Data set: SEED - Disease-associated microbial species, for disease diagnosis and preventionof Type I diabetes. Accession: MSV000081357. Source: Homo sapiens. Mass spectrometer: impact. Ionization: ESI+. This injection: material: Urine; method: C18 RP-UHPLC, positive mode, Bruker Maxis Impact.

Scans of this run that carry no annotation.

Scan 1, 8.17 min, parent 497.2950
mz 81.0752 | int 4 / mz 109.1044 | int 4 / mz 385.1608 | int 13 /
mz 441.2285 | int 38 / mz 442.2309 | int 5 / mz 443.2318 | int 4 /
mz 494.3487 | int 6 / mz 495.2761 | int 4 / mz 495.3785 | int 14 /
mz 497.2931 | int 100

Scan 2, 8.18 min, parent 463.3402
mz 461.3429 | int 68 / mz 463.3379 | int 100

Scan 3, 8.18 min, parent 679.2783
mz 337.1185 | int 48 / mz 338.1230 | int 10 / mz 365.1508 | int 100 /
mz 366.1528 | int 22 / mz 675.9782 | int 2 / mz 676.4727 | int 3 /
mz 677.4543 | int 5 / mz 677.5003 | int 6

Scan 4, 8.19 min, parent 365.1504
mz 105.0351 | int 3 / mz 243.1082 | int 9 / mz 363.3904 | int 7 /
mz 365.1511 | int 100

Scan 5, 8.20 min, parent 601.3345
mz 179.0752 | int 11 / mz 259.0443 | int 14 / mz 315.1094 | int 34 /
mz 471.1935 | int 9 / mz 499.2628 | int 11 / mz 501.2787 | int 4 /
mz 527.2595 | int 15 / mz 545.2706 | int 14 / mz 546.2734 | int 5 /
mz 601.3345 | int 100

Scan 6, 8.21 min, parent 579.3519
mz 162.9850 | int 9 / mz 180.9972 | int 45 / mz 199.0091 | int 10 /
mz 216.9977 | int 8 / mz 235.0098 | int 34 / mz 237.0625 | int 9 /
mz 244.9945 | int 19 / mz 263.0058 | int 100 / mz 264.0092 | int 10 /
mz 319.0695 | int 12

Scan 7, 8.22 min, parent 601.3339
mz 179.0750 | int 16 / mz 259.0445 | int 18 / mz 315.1094 | int 44 /
mz 316.1129 | int 6 / mz 471.1936 | int 11 / mz 499.2619 | int 12 /
mz 527.2579 | int 17 / mz 545.2698 | int 17 / mz 546.2723 | int 5 /
mz 601.3341 | int 100

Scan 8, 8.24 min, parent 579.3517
mz 153.0018 | int 7 / mz 180.9961 | int 46 / mz 199.0093 | int 9 /
mz 216.9982 | int 9 / mz 219.0137 | int 8 / mz 235.0095 | int 37 /
mz 244.9930 | int 16 / mz 263.0060 | int 100 / mz 264.0074 | int 7 /
mz 319.0704 | int 13

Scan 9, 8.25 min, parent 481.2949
mz 367.1504 | int 7 / mz 423.2187 | int 20 / mz 424.2253 | int 4 /
mz 425.2327 | int 9 / mz 426.2285 | int 5 / mz 479.2807 | int 54 /
mz 479.3570 | int 21 / mz 481.2945 | int 100

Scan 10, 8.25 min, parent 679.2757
mz 337.1179 | int 42 / mz 338.1217 | int 11 / mz 365.1503 | int 100 /
mz 366.1552 | int 21 / mz 367.1562 | int 2 / mz 613.4371 | int 2 /
mz 675.4848 | int 3 / mz 676.4808 | int 3 / mz 677.4639 | int 7

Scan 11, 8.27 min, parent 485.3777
mz 109.1054 | int 3 / mz 443.3365 | int 3 / mz 444.3278 | int 2 /
mz 482.2991 | int 2 / mz 483.3692 | int 8 / mz 485.3756 | int 100

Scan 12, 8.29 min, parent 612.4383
mz 269.1471 | int 1 / mz 317.1839 | int 2 / mz 337.1192 | int 2 /
mz 609.3672 | int 2 / mz 609.4321 | int 7 / mz 609.8639 | int 1 /
mz 609.9265 | int 4 / mz 610.3629 | int 1 / mz 610.4338 | int 4 /
mz 612.4379 | int 100

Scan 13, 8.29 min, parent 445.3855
mz 95.0888 | int 7 / mz 133.1046 | int 7 / mz 175.1192 | int 7 /
mz 287.2101 | int 6 / mz 315.1105 | int 11 / mz 333.1190 | int 6 /
mz 389.1873 | int 11 / mz 409.3658 | int 5 / mz 442.3429 | int 16 /
mz 443.3496 | int 100

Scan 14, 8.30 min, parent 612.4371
mz 269.1497 | int 2 / mz 315.1054 | int 2 / mz 317.1851 | int 2 /
mz 561.2615 | int 1 / mz 609.3791 | int 2 / mz 609.4244 | int 4 /
mz 609.8813 | int 1 / mz 609.9335 | int 4 / mz 610.4029 | int 1 /
mz 612.4373 | int 100

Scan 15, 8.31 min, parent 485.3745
mz 483.3286 | int 7 / mz 483.3687 | int 21 / mz 485.3683 | int 100

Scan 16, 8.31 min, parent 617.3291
mz 179.0771 | int 10 / mz 269.1463 | int 24 / mz 315.1103 | int 34 /
mz 540.0250 | int 21 / mz 561.2657 | int 17 / mz 613.4457 | int 11 /
mz 613.9394 | int 38 / mz 614.4517 | int 40 / mz 615.4611 | int 30 /
mz 617.3281 | int 100

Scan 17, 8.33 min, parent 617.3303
mz 179.0748 | int 16 / mz 259.0440 | int 12 / mz 269.1457 | int 20 /
mz 315.1092 | int 27 / mz 389.1855 | int 14 / mz 540.0286 | int 20 /
mz 613.9418 | int 28 / mz 614.4498 | int 29 / mz 615.4546 | int 18 /
mz 617.3295 | int 100

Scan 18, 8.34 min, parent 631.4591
mz 158.9669 | int 2 / mz 335.2253 | int 2 / mz 505.3085 | int 2 /
mz 505.3415 | int 2 / mz 628.4335 | int 7 / mz 629.4333 | int 11 /
mz 629.4835 | int 21 / mz 631.4601 | int 100

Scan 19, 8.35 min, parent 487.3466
mz 451.3309 | int 6 / mz 485.3129 | int 12 / mz 485.3706 | int 100 /
mz 487.3511 | int 60

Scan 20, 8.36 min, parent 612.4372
mz 117.0947 | int 1 / mz 259.0436 | int 1 / mz 269.1459 | int 1 /
mz 315.1095 | int 1 / mz 317.1817 | int 1 / mz 609.3665 | int 1 /
mz 609.4379 | int 2 / mz 609.9329 | int 1 / mz 610.4359 | int 1 /
mz 612.4374 | int 100

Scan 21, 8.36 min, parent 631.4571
mz 117.0951 | int 2 / mz 186.1336 | int 3 / mz 365.1548 | int 2 /
mz 505.3083 | int 2 / mz 628.4318 | int 12 / mz 628.9334 | int 7 /
mz 629.4395 | int 8 / mz 629.4799 | int 14 / mz 629.9244 | int 2 /
mz 631.4615 | int 100

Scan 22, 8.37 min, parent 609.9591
mz 117.0948 | int 41 / mz 175.1388 | int 33 / mz 283.2762 | int 32 /
mz 331.2230 | int 35 / mz 337.1187 | int 38 / mz 505.3538 | int 43 /
mz 563.3942 | int 37 / mz 606.9221 | int 44 / mz 607.4402 | int 97 /
mz 608.4199 | int 100

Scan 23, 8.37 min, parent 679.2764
mz 337.1177 | int 52 / mz 338.1191 | int 9 / mz 365.1501 | int 100 /
mz 366.1535 | int 21 / mz 367.1522 | int 3 / mz 675.5018 | int 4 /
mz 676.4120 | int 4 / mz 676.4974 | int 6 / mz 677.4798 | int 7

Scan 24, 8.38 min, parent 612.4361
mz 179.0729 | int 1 / mz 269.1477 | int 1 / mz 315.1082 | int 1 /
mz 317.1839 | int 1 / mz 609.3516 | int 1 / mz 609.4273 | int 1 /
mz 609.8633 | int 1 / mz 609.9281 | int 1 / mz 610.4377 | int 1 /
mz 612.4370 | int 100

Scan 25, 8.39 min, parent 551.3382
mz 338.1212 | int 3 / mz 449.2673 | int 8 / mz 451.2843 | int 7 /
mz 477.2631 | int 10 / mz 493.2553 | int 4 / mz 495.2722 | int 5 /
mz 549.3242 | int 16 / mz 549.3931 | int 4 / mz 549.4318 | int 3 /
mz 551.3386 | int 100

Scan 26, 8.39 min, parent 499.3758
mz 243.1320 | int 2 / mz 261.1174 | int 1 / mz 322.8801 | int 1 /
mz 415.3310 | int 2 / mz 483.3603 | int 3 / mz 496.3647 | int 3 /
mz 497.2994 | int 4 / mz 497.3986 | int 12 / mz 499.3770 | int 100

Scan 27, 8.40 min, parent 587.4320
mz 261.1473 | int 2 / mz 535.3179 | int 2 / mz 541.3101 | int 3 /
mz 542.3044 | int 2 / mz 584.4055 | int 11 / mz 584.9034 | int 4 /
mz 585.3618 | int 2 / mz 585.4107 | int 6 / mz 585.4533 | int 15 /
mz 587.4337 | int 100

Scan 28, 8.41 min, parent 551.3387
mz 449.2670 | int 8 / mz 450.2696 | int 4 / mz 451.2804 | int 5 /
mz 477.2658 | int 8 / mz 478.2683 | int 4 / mz 493.2552 | int 3 /
mz 495.2713 | int 4 / mz 549.3231 | int 10 / mz 549.3943 | int 3 /
mz 551.3392 | int 100

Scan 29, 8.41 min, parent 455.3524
mz 135.1248 | int 4 / mz 255.2174 | int 3 / mz 407.3515 | int 3 /
mz 435.3360 | int 3 / mz 437.3585 | int 6 / mz 452.3374 | int 8 /
mz 453.3178 | int 5 / mz 453.3610 | int 11 / mz 455.3511 | int 100

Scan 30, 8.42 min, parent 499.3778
mz 158.9701 | int 2 / mz 226.9681 | int 2 / mz 240.9294 | int 2 /
mz 496.3549 | int 2 / mz 496.3939 | int 1 / mz 497.3016 | int 3 /
mz 497.3470 | int 3 / mz 497.3969 | int 14 / mz 499.3786 | int 100

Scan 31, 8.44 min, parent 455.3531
mz 159.1224 | int 2 / mz 357.2933 | int 2 / mz 437.3576 | int 4 /
mz 452.3326 | int 3 / mz 453.3466 | int 5 / mz 455.3521 | int 100

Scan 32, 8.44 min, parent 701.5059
mz 184.0804 | int 1 / mz 306.2901 | int 2 / mz 337.1150 | int 1 /
mz 365.1510 | int 3 / mz 697.9896 | int 1 / mz 698.4324 | int 1 /
mz 698.4826 | int 1 / mz 699.4369 | int 1 / mz 699.4913 | int 2 /
mz 701.5065 | int 100

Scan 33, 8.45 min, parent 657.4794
mz 310.2984 | int 1 / mz 339.1281 | int 1 / mz 519.2709 | int 1 /
mz 653.9001 | int 1 / mz 653.9481 | int 1 / mz 654.3983 | int 1 /
mz 654.4936 | int 1 / mz 655.4572 | int 2 / mz 655.9563 | int 1 /
mz 657.4788 | int 100

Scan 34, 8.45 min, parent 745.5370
mz 309.2929 | int 1 / mz 310.2954 | int 1 / mz 337.1194 | int 1 /
mz 357.2904 | int 2 / mz 365.1515 | int 1 / mz 742.4762 | int 1 /
mz 742.5285 | int 1 / mz 743.5277 | int 2 / mz 743.9399 | int 1 /
mz 745.5340 | int 100

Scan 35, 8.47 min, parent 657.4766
mz 337.1227 | int 1 / mz 338.1163 | int 1 / mz 365.1487 | int 1 /
mz 653.9537 | int 1 / mz 654.4578 | int 1 / mz 654.7609 | int 1 /
mz 655.4581 | int 2 / mz 657.4786 | int 100

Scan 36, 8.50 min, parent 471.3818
mz 149.1360 | int 3 / mz 187.0424 | int 2 / mz 251.0595 | int 3 /
mz 363.1910 | int 2 / mz 469.3792 | int 16 / mz 471.3827 | int 100

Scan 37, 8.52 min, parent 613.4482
mz 317.1833 | int 2 / mz 561.3857 | int 1 / mz 610.3870 | int 1 /
mz 610.4263 | int 1 / mz 611.3309 | int 1 / mz 611.4241 | int 8 /
mz 611.5349 | int 1 / mz 611.9260 | int 5 / mz 613.4493 | int 100

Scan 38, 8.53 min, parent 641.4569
mz 117.0966 | int 1 / mz 305.1661 | int 1 / mz 325.2110 | int 5 /
mz 326.2096 | int 1 / mz 337.1180 | int 4 / mz 338.1187 | int 1 /
mz 638.4343 | int 2 / mz 639.4507 | int 2 / mz 639.9024 | int 1 /
mz 641.4575 | int 100

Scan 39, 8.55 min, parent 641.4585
mz 117.0963 | int 1 / mz 305.1688 | int 1 / mz 325.2100 | int 2 /
mz 337.1167 | int 2 / mz 638.4482 | int 1 / mz 638.9564 | int 1 /
mz 639.4451 | int 2 / mz 641.4584 | int 100

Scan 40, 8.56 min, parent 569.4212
mz 158.9720 | int 1 / mz 170.1609 | int 1 / mz 226.9675 | int 2 /
mz 337.1174 | int 1 / mz 566.3811 | int 2 / mz 567.3180 | int 1 /
mz 567.3942 | int 3 / mz 567.4883 | int 2 / mz 567.8875 | int 2 /
mz 569.4222 | int 100

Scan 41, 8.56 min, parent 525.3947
mz 211.1023 | int 2 / mz 313.2841 | int 1 / mz 322.8795 | int 2 /
mz 522.3664 | int 5 / mz 522.4534 | int 1 / mz 523.2609 | int 1 /
mz 523.3776 | int 33 / mz 523.4568 | int 2 / mz 525.3947 | int 100

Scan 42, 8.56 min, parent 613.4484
mz 317.1824 | int 14 / mz 337.1163 | int 6 / mz 545.3635 | int 9 /
mz 561.8880 | int 7 / mz 609.9293 | int 6 / mz 610.3465 | int 8 /
mz 610.4254 | int 8 / mz 611.4328 | int 19 / mz 611.9107 | int 14 /
mz 613.4493 | int 100

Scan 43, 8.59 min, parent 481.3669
mz 478.3621 | int 6 / mz 478.4178 | int 5 / mz 479.3229 | int 7 /
mz 479.3626 | int 8 / mz 479.4208 | int 5 / mz 481.3663 | int 100

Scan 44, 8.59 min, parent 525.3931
mz 211.1054 | int 5 / mz 313.2820 | int 4 / mz 522.3635 | int 10 /
mz 522.4553 | int 3 / mz 522.6165 | int 3 / mz 523.2883 | int 3 /
mz 523.3784 | int 100 / mz 523.4592 | int 4 / mz 525.3939 | int 72

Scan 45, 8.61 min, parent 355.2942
mz 354.4236 | int 47 / mz 355.2946 | int 100 / mz 355.4311 | int 12

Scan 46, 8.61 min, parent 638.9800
mz 117.0951 | int 42 / mz 175.1384 | int 52 / mz 313.2069 | int 30 /
mz 325.2081 | int 100 / mz 337.1134 | int 76 / mz 447.3062 | int 45 /
mz 571.4168 | int 30 / mz 636.4426 | int 39 / mz 637.3796 | int 39 /
mz 637.4443 | int 63

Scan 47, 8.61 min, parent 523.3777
mz 322.8788 | int 4 / mz 483.3601 | int 3 / mz 503.3455 | int 4 /
mz 520.3838 | int 5 / mz 521.3610 | int 45 / mz 523.3782 | int 100

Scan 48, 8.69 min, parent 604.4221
mz 101.0634 | int 2 / mz 261.1209 | int 3 / mz 365.1431 | int 10 /
mz 428.2480 | int 6 / mz 601.3480 | int 2 / mz 601.4453 | int 10 /
mz 602.4266 | int 5 / mz 604.4196 | int 100

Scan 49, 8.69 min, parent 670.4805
mz 325.2136 | int 4 / mz 365.1531 | int 4 / mz 667.4129 | int 6 /
mz 667.4683 | int 9 / mz 667.5228 | int 14 / mz 667.9126 | int 3 /
mz 668.4030 | int 3 / mz 668.4846 | int 8 / mz 668.5388 | int 8 /
mz 670.4778 | int 100

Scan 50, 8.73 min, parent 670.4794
mz 117.0952 | int 1 / mz 157.1094 | int 1 / mz 365.1479 | int 2 /
mz 667.4238 | int 2 / mz 667.4699 | int 2 / mz 667.5313 | int 3 /
mz 667.9399 | int 1 / mz 668.4566 | int 1 / mz 668.5383 | int 2 /
mz 670.4781 | int 100

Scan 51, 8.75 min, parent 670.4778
mz 117.0961 | int 1 / mz 365.1493 | int 1 / mz 389.2610 | int 1 /
mz 621.4402 | int 1 / mz 667.4529 | int 1 / mz 667.5327 | int 2 /
mz 667.9703 | int 1 / mz 668.4607 | int 1 / mz 668.5350 | int 1 /
mz 670.4778 | int 100

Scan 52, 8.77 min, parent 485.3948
mz 355.3000 | int 2 / mz 483.3853 | int 4 / mz 485.3953 | int 100

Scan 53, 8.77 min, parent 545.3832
mz 233.0863 | int 7 / mz 337.1168 | int 32 / mz 338.1193 | int 6 /
mz 475.3358 | int 6 / mz 542.3686 | int 8 / mz 542.4318 | int 4 /
mz 543.3757 | int 9 / mz 543.4328 | int 22 / mz 545.3843 | int 100

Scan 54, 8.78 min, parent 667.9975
mz 117.0954 | int 41 / mz 365.1497 | int 35 / mz 389.2628 | int 32 /
mz 447.3044 | int 45 / mz 524.5244 | int 35 / mz 563.3843 | int 37 /
mz 664.4822 | int 48 / mz 665.4564 | int 100 / mz 665.5173 | int 45 /
mz 666.4651 | int 84

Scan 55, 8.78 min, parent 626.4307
mz 337.1185 | int 6 / mz 541.0226 | int 9 / mz 603.4281 | int 6 /
mz 604.4299 | int 3 / mz 623.0524 | int 50 / mz 623.4436 | int 8 /
mz 623.4960 | int 3 / mz 624.0565 | int 12 / mz 624.4398 | int 6 /
mz 626.4326 | int 100

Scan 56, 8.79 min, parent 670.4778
mz 117.0949 | int 1 / mz 389.2635 | int 1 / mz 407.2171 | int 1 /
mz 447.3085 | int 1 / mz 563.3914 | int 1 / mz 667.4694 | int 1 /
mz 670.4777 | int 100

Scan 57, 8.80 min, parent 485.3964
mz 300.8902 | int 2 / mz 360.8702 | int 2 / mz 483.3687 | int 5 /
mz 485.3972 | int 100

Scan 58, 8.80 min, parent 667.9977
mz 117.0939 | int 100 / mz 175.1391 | int 65 / mz 365.1480 | int 56 /
mz 389.2658 | int 59 / mz 447.3112 | int 62 / mz 505.3508 | int 78 /
mz 563.3934 | int 39 / mz 621.4440 | int 39 / mz 664.4870 | int 38 /
mz 665.4534 | int 64

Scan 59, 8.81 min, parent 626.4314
mz 541.0305 | int 4 / mz 603.4297 | int 7 / mz 603.9274 | int 4 /
mz 623.0541 | int 43 / mz 623.4080 | int 8 / mz 624.0523 | int 10 /
mz 624.3844 | int 4 / mz 624.4389 | int 4 / mz 624.4788 | int 4 /
mz 626.4328 | int 100

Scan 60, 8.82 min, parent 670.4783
mz 117.0956 | int 1 / mz 313.2089 | int 1 / mz 389.2602 | int 1 /
mz 407.2162 | int 1 / mz 505.3465 | int 1 / mz 667.1075 | int 1 /
mz 667.4617 | int 1 / mz 670.4781 | int 100

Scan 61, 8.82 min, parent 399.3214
mz 163.0780 | int 4 / mz 337.1158 | int 3 / mz 397.3421 | int 18 /
mz 399.3214 | int 100

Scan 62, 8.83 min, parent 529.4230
mz 436.4171 | int 3 / mz 469.4358 | int 3 / mz 526.4309 | int 4 /
mz 526.4841 | int 14 / mz 527.3698 | int 9 / mz 527.4117 | int 14 /
mz 527.4786 | int 10 / mz 529.4248 | int 100

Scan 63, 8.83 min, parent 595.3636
mz 337.1162 | int 10 / mz 481.2273 | int 8 / mz 537.2891 | int 22 /
mz 538.3021 | int 11 / mz 539.3010 | int 9 / mz 592.4123 | int 8 /
mz 592.4458 | int 14 / mz 593.3470 | int 100 / mz 593.5318 | int 9 /
mz 595.3644 | int 75

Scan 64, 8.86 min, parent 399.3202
mz 163.0784 | int 3 / mz 337.1152 | int 3 / mz 397.3397 | int 31 /
mz 399.3211 | int 100

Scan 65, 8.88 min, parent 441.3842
mz 149.0998 | int 4 / mz 233.1959 | int 5 / mz 235.1773 | int 8 /
mz 287.2458 | int 10 / mz 288.2514 | int 4 / mz 438.3591 | int 7 /
mz 438.5177 | int 9 / mz 439.3675 | int 7 / mz 439.5259 | int 4 /
mz 441.3849 | int 100

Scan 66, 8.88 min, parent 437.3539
mz 135.1215 | int 11 / mz 145.1063 | int 5 / mz 215.1890 | int 6 /
mz 233.1977 | int 5 / mz 235.1771 | int 11 / mz 287.2481 | int 5 /
mz 419.3429 | int 6 / mz 423.3730 | int 5 / mz 435.2831 | int 5 /
mz 437.3548 | int 100

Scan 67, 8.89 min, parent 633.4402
mz 158.9682 | int 4 / mz 226.9590 | int 12 / mz 390.8660 | int 3 /
mz 447.3312 | int 4 / mz 630.4351 | int 8 / mz 630.4785 | int 9 /
mz 630.9401 | int 3 / mz 631.3631 | int 3 / mz 631.4393 | int 43 /
mz 633.4407 | int 100

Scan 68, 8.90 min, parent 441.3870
mz 95.0886 | int 6 / mz 121.1066 | int 5 / mz 135.1226 | int 5 /
mz 149.1012 | int 6 / mz 233.1978 | int 5 / mz 235.1760 | int 6 /
mz 287.2463 | int 11 / mz 438.3575 | int 11 / mz 438.5146 | int 6 /
mz 441.3871 | int 100

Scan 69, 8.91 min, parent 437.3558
mz 135.1198 | int 4 / mz 149.1379 | int 5 / mz 173.1373 | int 3 /
mz 175.1541 | int 4 / mz 189.1709 | int 4 / mz 233.1989 | int 6 /
mz 235.1798 | int 7 / mz 287.2472 | int 11 / mz 435.2784 | int 5 /
mz 437.3579 | int 100

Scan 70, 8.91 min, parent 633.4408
mz 101.0643 | int 6 / mz 158.9714 | int 6 / mz 226.9577 | int 6 /
mz 233.0885 | int 6 / mz 333.2181 | int 5 / mz 608.7314 | int 6 /
mz 630.4404 | int 7 / mz 631.3769 | int 7 / mz 631.4445 | int 34 /
mz 633.4415 | int 100

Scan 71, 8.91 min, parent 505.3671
mz 438.8537 | int 3 / mz 459.3376 | int 2 / mz 460.3423 | int 4 /
mz 461.3446 | int 9 / mz 463.3620 | int 4 / mz 481.3723 | int 3 /
mz 502.3564 | int 6 / mz 502.8788 | int 3 / mz 503.3626 | int 9 /
mz 505.3662 | int 100

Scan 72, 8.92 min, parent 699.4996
mz 226.9593 | int 3 / mz 261.1179 | int 3 / mz 306.2921 | int 3 /
mz 459.3398 | int 8 / mz 460.3388 | int 3 / mz 696.4547 | int 3 /
mz 696.7925 | int 3 / mz 697.4920 | int 5 / mz 697.9883 | int 5 /
mz 699.5001 | int 100

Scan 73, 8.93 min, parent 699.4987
mz 117.0935 | int 1 / mz 184.0774 | int 1 / mz 261.1218 | int 1 /
mz 306.2907 | int 1 / mz 349.1944 | int 1 / mz 459.3337 | int 2 /
mz 696.4808 | int 2 / mz 697.4913 | int 3 / mz 697.9857 | int 3 /
mz 699.4999 | int 100

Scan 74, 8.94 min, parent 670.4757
mz 233.0848 | int 7 / mz 459.3364 | int 8 / mz 667.1033 | int 14 /
mz 667.4659 | int 15 / mz 667.7643 | int 6 / mz 667.9646 | int 4 /
mz 668.4718 | int 10 / mz 668.5368 | int 6 / mz 668.9695 | int 4 /
mz 670.4772 | int 100

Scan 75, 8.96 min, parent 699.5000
mz 175.1395 | int 1 / mz 184.0784 | int 1 / mz 226.9596 | int 1 /
mz 337.1185 | int 1 / mz 349.1904 | int 1 / mz 447.3072 | int 1 /
mz 696.4730 | int 1 / mz 697.4849 | int 2 / mz 697.9869 | int 1 /
mz 699.4996 | int 100

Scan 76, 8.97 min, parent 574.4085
mz 261.1170 | int 17 / mz 262.1166 | int 4 / mz 322.8752 | int 5 /
mz 337.1186 | int 36 / mz 338.1204 | int 5 / mz 365.1455 | int 20 /
mz 366.1558 | int 4 / mz 571.4407 | int 18 / mz 572.4381 | int 12 /
mz 574.4056 | int 100

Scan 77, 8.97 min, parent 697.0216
mz 117.0925 | int 47 / mz 175.1401 | int 66 / mz 389.2619 | int 46 /
mz 447.3064 | int 100 / mz 505.3535 | int 59 / mz 563.3895 | int 53 /
mz 621.4281 | int 69 / mz 693.4673 | int 81 / mz 694.4734 | int 57 /
mz 695.4858 | int 70

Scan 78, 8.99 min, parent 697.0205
mz 117.0948 | int 76 / mz 175.1377 | int 43 / mz 233.1819 | int 45 /
mz 313.2102 | int 37 / mz 389.2655 | int 48 / mz 447.3051 | int 48 /
mz 505.3528 | int 71 / mz 693.4712 | int 100 / mz 694.4759 | int 71 /
mz 695.4901 | int 86

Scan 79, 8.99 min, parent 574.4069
mz 261.1188 | int 15 / mz 337.1139 | int 27 / mz 338.1209 | int 5 /
mz 365.1456 | int 12 / mz 571.3571 | int 3 / mz 571.4368 | int 36 /
mz 572.4348 | int 15 / mz 574.4055 | int 100

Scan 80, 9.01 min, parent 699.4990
mz 175.1381 | int 1 / mz 389.2657 | int 1 / mz 447.3070 | int 1 /
mz 697.4797 | int 1 / mz 699.4990 | int 100

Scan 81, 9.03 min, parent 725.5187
mz 337.1134 | int 7 / mz 409.2661 | int 4 / mz 430.8539 | int 5 /
mz 621.3463 | int 7 / mz 722.4865 | int 9 / mz 722.9911 | int 6 /
mz 723.4136 | int 9 / mz 723.4998 | int 13 / mz 723.9963 | int 6 /
mz 725.5184 | int 100

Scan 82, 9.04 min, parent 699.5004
mz 117.0954 | int 1 / mz 389.2661 | int 1 / mz 447.3028 | int 1 /
mz 505.3530 | int 1 / mz 563.3945 | int 1 / mz 699.4996 | int 100

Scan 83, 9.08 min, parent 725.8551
mz 337.1193 | int 5 / mz 447.3057 | int 4 / mz 467.3260 | int 3 /
mz 554.3887 | int 3 / mz 621.3440 | int 5 / mz 699.4955 | int 3 /
mz 722.4888 | int 5 / mz 723.4189 | int 7 / mz 723.5220 | int 13 /
mz 725.8550 | int 100

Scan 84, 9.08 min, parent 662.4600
mz 101.0625 | int 3 / mz 365.1474 | int 15 / mz 366.1469 | int 5 /
mz 658.9500 | int 9 / mz 659.4579 | int 16 / mz 659.5236 | int 12 /
mz 659.9561 | int 4 / mz 660.4655 | int 8 / mz 660.5294 | int 11 /
mz 662.4622 | int 100

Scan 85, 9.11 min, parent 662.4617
mz 337.1161 | int 9 / mz 365.1497 | int 11 / mz 599.4443 | int 9 /
mz 658.9523 | int 11 / mz 659.4487 | int 18 / mz 659.5245 | int 14 /
mz 659.9603 | int 5 / mz 660.4636 | int 8 / mz 660.5326 | int 10 /
mz 662.4640 | int 100

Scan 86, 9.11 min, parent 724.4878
mz 117.0964 | int 4 / mz 186.1304 | int 4 / mz 337.1157 | int 5 /
mz 389.2697 | int 7 / mz 593.3588 | int 5 / mz 599.4467 | int 7 /
mz 621.3476 | int 8 / mz 721.5047 | int 8 / mz 722.5045 | int 8 /
mz 724.4899 | int 100

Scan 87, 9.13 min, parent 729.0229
mz 724.9891 | int 2 / mz 725.5176 | int 32 / mz 725.8559 | int 50 /
mz 725.9955 | int 7 / mz 726.1906 | int 29 / mz 726.5225 | int 14 /
mz 726.8634 | int 6 / mz 727.1951 | int 2 / mz 727.4710 | int 2 /
mz 729.0233 | int 100

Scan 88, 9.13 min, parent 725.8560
mz 117.0935 | int 7 / mz 337.1159 | int 6 / mz 593.3450 | int 6 /
mz 599.4455 | int 6 / mz 621.3492 | int 7 / mz 622.3560 | int 5 /
mz 722.4933 | int 4 / mz 723.4178 | int 21 / mz 723.4907 | int 9 /
mz 725.8539 | int 100

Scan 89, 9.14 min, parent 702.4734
mz 184.0787 | int 6 / mz 226.9588 | int 6 / mz 306.2862 | int 3 /
mz 337.1144 | int 3 / mz 365.1469 | int 13 / mz 698.9885 | int 20 /
mz 699.4982 | int 100 / mz 700.0020 | int 61 / mz 700.5029 | int 29 /
mz 702.4782 | int 55

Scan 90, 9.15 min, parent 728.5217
mz 599.4462 | int 1 / mz 724.4918 | int 2 / mz 724.9924 | int 10 /
mz 725.5140 | int 20 / mz 725.8549 | int 20 / mz 725.9979 | int 4 /
mz 726.1876 | int 15 / mz 726.5207 | int 7 / mz 726.8558 | int 2 /
mz 728.5201 | int 100

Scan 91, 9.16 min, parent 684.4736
mz 337.1172 | int 5 / mz 338.1207 | int 5 / mz 365.1459 | int 6 /
mz 366.1510 | int 9 / mz 367.1533 | int 7 / mz 680.9658 | int 32 /
mz 681.4653 | int 26 / mz 681.9719 | int 8 / mz 682.4761 | int 6 /
mz 684.4737 | int 100

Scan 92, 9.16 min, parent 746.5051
mz 117.0927 | int 7 / mz 233.1841 | int 6 / mz 447.3057 | int 7 /
mz 725.5242 | int 15 / mz 725.8590 | int 12 / mz 726.1778 | int 7 /
mz 726.5265 | int 6 / mz 743.5309 | int 10 / mz 744.5180 | int 6 /
mz 746.5015 | int 100

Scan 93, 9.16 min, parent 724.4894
mz 117.0957 | int 7 / mz 157.1067 | int 6 / mz 389.2644 | int 9 /
mz 447.3012 | int 8 / mz 505.3512 | int 6 / mz 563.3944 | int 5 /
mz 599.4452 | int 8 / mz 721.5111 | int 7 / mz 722.4775 | int 6 /
mz 724.4888 | int 100

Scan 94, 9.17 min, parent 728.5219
mz 447.3077 | int 1 / mz 724.4932 | int 1 / mz 724.9915 | int 4 /
mz 725.5159 | int 8 / mz 725.8571 | int 10 / mz 725.9926 | int 1 /
mz 726.1893 | int 6 / mz 726.5217 | int 4 / mz 726.8578 | int 1 /
mz 728.5211 | int 100

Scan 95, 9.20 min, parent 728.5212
mz 117.0939 | int 1 / mz 389.2639 | int 1 / mz 563.3959 | int 1 /
mz 724.9917 | int 2 / mz 725.5194 | int 5 / mz 725.8558 | int 6 /
mz 726.1895 | int 4 / mz 726.5256 | int 2 / mz 726.8571 | int 1 /
mz 728.5215 | int 100

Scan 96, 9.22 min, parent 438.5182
mz 270.3246 | int 3 / mz 436.4050 | int 18 / mz 438.5173 | int 100

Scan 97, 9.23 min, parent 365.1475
mz 90.9794 | int 22 / mz 158.9696 | int 18 / mz 184.8954 | int 4 /
mz 226.9615 | int 5 / mz 243.1088 | int 6 / mz 300.8941 | int 6 /
mz 365.1481 | int 100

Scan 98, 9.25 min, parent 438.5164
mz 436.4062 | int 17 / mz 438.5174 | int 100

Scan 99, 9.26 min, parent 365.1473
mz 90.9803 | int 27 / mz 105.0330 | int 7 / mz 158.9698 | int 11 /
mz 226.9572 | int 5 / mz 243.1061 | int 6 / mz 363.2317 | int 4 /
mz 365.1482 | int 100

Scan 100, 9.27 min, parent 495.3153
mz 90.9786 | int 6 / mz 158.9712 | int 8 / mz 226.9574 | int 5 /
mz 400.8539 | int 2 / mz 493.3466 | int 3 / mz 495.3154 | int 100

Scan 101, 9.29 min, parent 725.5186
mz 186.1306 | int 4 / mz 337.1187 | int 8 / mz 389.2596 | int 7 /
mz 447.3028 | int 4 / mz 563.3943 | int 7 / mz 621.4373 | int 4 /
mz 667.3506 | int 10 / mz 723.4127 | int 42 / mz 723.5131 | int 5 /
mz 725.5197 | int 100

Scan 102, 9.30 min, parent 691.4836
mz 101.0628 | int 6 / mz 226.9567 | int 6 / mz 337.1144 | int 8 /
mz 658.4453 | int 4 / mz 687.9803 | int 4 / mz 688.4811 | int 4 /
mz 688.5331 | int 6 / mz 689.4814 | int 15 / mz 689.9717 | int 4 /
mz 691.4822 | int 100

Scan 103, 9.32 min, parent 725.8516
mz 313.2093 | int 3 / mz 438.3032 | int 2 / mz 447.3031 | int 3 /
mz 467.3230 | int 3 / mz 496.3483 | int 2 / mz 505.3540 | int 2 /
mz 667.3500 | int 7 / mz 723.4149 | int 34 / mz 723.5115 | int 5 /
mz 725.8547 | int 100

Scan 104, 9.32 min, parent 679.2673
mz 337.1141 | int 49 / mz 338.1177 | int 12 / mz 365.1471 | int 100 /
mz 366.1498 | int 21 / mz 367.1502 | int 2 / mz 538.5356 | int 4 /
mz 677.4820 | int 7

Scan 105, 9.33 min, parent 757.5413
mz 184.0798 | int 1 / mz 621.4360 | int 1 / mz 728.5292 | int 2 /
mz 729.0219 | int 1 / mz 754.0152 | int 3 / mz 754.5244 | int 4 /
mz 755.0228 | int 1 / mz 755.5339 | int 3 / mz 755.5834 | int 3 /
mz 757.5417 | int 100

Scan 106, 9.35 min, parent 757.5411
mz 117.0921 | int 1 / mz 175.1366 | int 1 / mz 505.3456 | int 1 /
mz 563.3962 | int 1 / mz 754.0172 | int 1 / mz 754.5275 | int 2 /
mz 755.0105 | int 1 / mz 755.5325 | int 2 / mz 755.5837 | int 1 /
mz 757.5425 | int 100

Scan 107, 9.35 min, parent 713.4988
mz 306.2892 | int 3 / mz 399.2179 | int 2 / mz 505.3440 | int 2 /
mz 679.4800 | int 2 / mz 690.4830 | int 4 / mz 709.9888 | int 7 /
mz 710.4907 | int 5 / mz 711.4271 | int 2 / mz 711.5343 | int 2 /
mz 713.4949 | int 100

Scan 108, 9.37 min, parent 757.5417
mz 117.0933 | int 1 / mz 447.3032 | int 1 / mz 505.3505 | int 1 /
mz 563.3936 | int 1 / mz 621.4359 | int 1 / mz 754.0081 | int 1 /
mz 755.5272 | int 1 / mz 755.5882 | int 1 / mz 757.5421 | int 100

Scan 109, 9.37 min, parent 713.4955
mz 87.0479 | int 2 / mz 399.2312 | int 2 / mz 690.4880 | int 5 /
mz 690.9940 | int 4 / mz 709.9833 | int 7 / mz 710.4929 | int 7 /
mz 710.9807 | int 2 / mz 711.4833 | int 2 / mz 711.5639 | int 3 /
mz 713.4947 | int 100

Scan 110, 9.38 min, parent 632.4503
mz 158.9690 | int 8 / mz 226.9577 | int 19 / mz 362.9333 | int 2 /
mz 629.4485 | int 3 / mz 629.5261 | int 4 / mz 630.4279 | int 4 /
mz 630.5077 | int 3 / mz 630.9304 | int 2 / mz 632.4469 | int 100

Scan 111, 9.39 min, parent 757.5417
mz 157.1086 | int 1 / mz 389.2602 | int 1 / mz 447.3012 | int 1 /
mz 505.3492 | int 1 / mz 563.3925 | int 1 / mz 679.4779 | int 1 /
mz 757.5419 | int 100

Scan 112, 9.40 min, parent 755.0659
mz 117.0940 | int 62 / mz 157.1097 | int 46 / mz 175.1387 | int 52 /
mz 389.2658 | int 71 / mz 447.3047 | int 75 / mz 505.3464 | int 100 /
mz 563.3931 | int 60 / mz 621.4364 | int 72 / mz 751.5338 | int 52 /
mz 753.5117 | int 86

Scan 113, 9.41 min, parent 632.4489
mz 158.9683 | int 11 / mz 226.9588 | int 29 / mz 629.4563 | int 3 /
mz 629.5132 | int 6 / mz 630.4313 | int 2 / mz 630.5280 | int 4 /
mz 632.4495 | int 100

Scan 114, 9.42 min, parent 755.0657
mz 117.0949 | int 71 / mz 175.1386 | int 74 / mz 186.1291 | int 66 /
mz 389.2634 | int 77 / mz 447.3049 | int 100 / mz 505.3476 | int 87 /
mz 563.3912 | int 82 / mz 621.4308 | int 79 / mz 679.4783 | int 91 /
mz 751.5435 | int 57

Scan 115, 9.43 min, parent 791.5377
mz 365.1483 | int 8 / mz 366.1553 | int 2 / mz 757.0311 | int 2 /
mz 757.5405 | int 100 / mz 758.0435 | int 90 / mz 758.5447 | int 54 /
mz 759.0458 | int 19 / mz 759.5465 | int 4 / mz 789.5354 | int 2 /
mz 789.5808 | int 2

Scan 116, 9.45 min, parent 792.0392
mz 365.1472 | int 9 / mz 756.5336 | int 3 / mz 757.0384 | int 2 /
mz 757.5432 | int 100 / mz 758.0443 | int 72 / mz 758.5432 | int 41 /
mz 759.0444 | int 17 / mz 759.5462 | int 2 / mz 789.5906 | int 3

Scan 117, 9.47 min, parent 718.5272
mz 226.9585 | int 54 / mz 262.2608 | int 63 / mz 306.2823 | int 46 /
mz 380.2605 | int 48 / mz 409.2852 | int 75 / mz 438.3023 | int 100 /
mz 466.8762 | int 52 / mz 525.3664 | int 79 / mz 715.5543 | int 72 /
mz 716.5416 | int 72

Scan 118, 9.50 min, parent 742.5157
mz 117.0944 | int 4 / mz 447.3033 | int 4 / mz 563.3900 | int 5 /
mz 621.4335 | int 4 / mz 725.5092 | int 8 / mz 725.8516 | int 6 /
mz 739.5391 | int 6 / mz 739.5883 | int 8 / mz 740.5780 | int 4 /
mz 742.5183 | int 100
